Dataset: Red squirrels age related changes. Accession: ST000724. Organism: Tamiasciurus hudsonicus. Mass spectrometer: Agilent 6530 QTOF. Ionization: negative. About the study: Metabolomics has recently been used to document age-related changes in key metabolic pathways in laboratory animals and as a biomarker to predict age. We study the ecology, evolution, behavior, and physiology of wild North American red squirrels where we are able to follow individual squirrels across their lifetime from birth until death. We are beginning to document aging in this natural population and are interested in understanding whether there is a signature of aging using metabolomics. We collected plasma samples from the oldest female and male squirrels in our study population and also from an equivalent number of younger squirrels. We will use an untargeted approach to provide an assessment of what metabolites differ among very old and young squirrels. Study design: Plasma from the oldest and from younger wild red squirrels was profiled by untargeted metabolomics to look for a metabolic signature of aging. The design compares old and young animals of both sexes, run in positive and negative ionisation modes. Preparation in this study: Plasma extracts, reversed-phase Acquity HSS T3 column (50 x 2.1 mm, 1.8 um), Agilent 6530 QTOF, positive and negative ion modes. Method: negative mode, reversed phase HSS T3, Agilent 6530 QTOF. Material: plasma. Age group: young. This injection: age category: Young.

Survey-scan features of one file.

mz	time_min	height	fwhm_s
289.919	27.61	1.2e3	16
184.908	27.63	1.2e3	21
230.871	27.66	2.9e3	75
860.540	27.67	1.7e3	62
201.882	27.67	1.1e3	4
102.943	27.69	2.8e3	9
268.848	27.72	1.1e3	39
192.926	27.75	1.0e3	6
199.852	27.76	1.6e3	13
886.558	27.77	1.2e3	52
682.591	27.78	3.4e3	7
692.621	27.79	2.0e3	6
184.911	27.79	1.3e3	6
475.290	27.80	1.3e3	34
164.924	27.82	1.9e3	27
198.931	27.85	2.4e3	203
102.942	27.86	3.1e3	46
199.849	27.87	1.1e3	10
102.954	27.91	2.2e3	6
174.877	27.92	1.0e3	9
255.232	27.92	1.0e3	37
888.571	27.93	1.4e3	36
231.930	27.94	1.2e3	27
203.972	27.95	1.5e3	13
945.635	27.95	1.1e3	10
289.918	27.95	1.1e3	24
130.878	27.95	1.0e3	39
917.649	27.96	1.7e3	8
164.920	27.96	1.6e3	8
201.887	27.96	1.5e3	6
851.661	27.96	1.3e3	10
985.633	27.96	1.0e3	7
849.661	27.97	2.8e3	9
201.887	27.97	1.6e3	9
995.665	27.97	1.5e3	9
159.948	27.97	1.4e3	18
927.677	27.98	3.6e3	9
192.928	27.98	1.1e3	51
850.663	27.99	1.4e3	9
233.029	27.99	1.0e3	69
138.894	28.00	1.7e3	32
191.862	28.01	1.0e3	7
184.909	28.02	1.4e3	24
583.280	28.05	1.0e3	28
174.879	28.09	1.1e3	7
145.032	28.12	1.1e3	82
183.856	28.14	1.6e3	54
778.567	28.15	1.2e3	9
218.957	28.16	1.6e3	116
102.945	28.17	2.8e3	5
164.924	28.17	1.9e3	14
837.542	28.17	1.6e3	37
755.570	28.19	1.3e3	7
207.921	28.20	1.1e3	3
754.564	28.22	2.2e3	8
903.523	28.24	1.3e3	50
184.906	28.26	1.1e3	11
164.919	28.27	1.5e3	7
199.852	28.27	1.3e3	20
173.930	28.31	3.2e3	4
184.911	28.31	1.0e3	3
712.648	28.32	1.1e3	7
702.618	28.34	2.0e3	7
201.884	28.35	1.4e3	11
164.923	28.37	1.8e3	5
238.932	28.37	1.1e3	21
199.851	28.40	9.9e2	15
201.881	28.41	1.1e3	5
767.569	28.47	5.6e3	9
671.595	28.47	2.6e3	8
681.625	28.47	1.3e3	10
174.882	28.47	1.2e3	17
138.895	28.48	1.5e3	22
670.592	28.49	5.9e3	9
672.593	28.49	2.7e3	9
680.620	28.50	2.6e3	9
184.905	28.51	1.1e3	5
159.947	28.53	1.4e3	29
255.233	28.55	1.2e3	75
201.885	28.55	1.2e3	7
238.932	28.61	1.0e3	72
184.910	28.64	1.3e3	14
888.568	28.67	1.2e3	7
101.024	28.68	2.6e3	8
174.880	28.68	1.1e3	22
199.850	28.69	1.1e3	19
102.943	28.73	2.7e3	23
201.886	28.81	1.3e3	6
184.910	28.82	1.1e3	6
101.025	28.89	2.6e3	5
132.869	28.89	1.9e3	155
910.553	28.89	1.3e3	29
242.943	28.90	1.5e3	4
180.973	28.90	1.4e3	123
184.906	28.91	1.1e3	3
199.853	28.92	1.0e3	7
132.939	28.93	4.9e3	37
201.886	28.98	1.2e3	15
164.925	28.99	2.2e3	17
174.882	28.99	1.0e3	5
